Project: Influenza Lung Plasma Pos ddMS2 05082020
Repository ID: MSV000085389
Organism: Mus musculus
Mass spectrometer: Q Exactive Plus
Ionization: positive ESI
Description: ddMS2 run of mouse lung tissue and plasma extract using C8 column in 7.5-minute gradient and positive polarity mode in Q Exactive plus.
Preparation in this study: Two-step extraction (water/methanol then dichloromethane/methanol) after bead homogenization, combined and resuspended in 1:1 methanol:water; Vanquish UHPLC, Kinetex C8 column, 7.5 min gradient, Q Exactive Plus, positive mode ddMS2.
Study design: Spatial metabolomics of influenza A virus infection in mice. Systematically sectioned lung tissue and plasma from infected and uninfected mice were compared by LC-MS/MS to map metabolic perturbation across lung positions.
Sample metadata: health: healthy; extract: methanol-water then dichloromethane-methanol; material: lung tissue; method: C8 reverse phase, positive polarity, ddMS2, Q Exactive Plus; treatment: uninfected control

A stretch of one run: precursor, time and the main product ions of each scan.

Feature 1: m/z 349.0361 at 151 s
>60%: m/z 349.0372
5-25%: m/z 81.0707
<5%: m/z 119.0857 153.0409 137.0455 91.0550 109.1018 313.2165 305.1395 95.0860 105.0709 79.0552 221.8648

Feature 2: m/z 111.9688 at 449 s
>60%: m/z 89.0027
25-60%: m/z 98.0079 70.9426
5-25%: m/z 88.9531 88.0050
<5%: m/z 111.9690 97.0103 77.0137 107.0132 79.9973 84.0815 95.0250 56.9657 68.0503
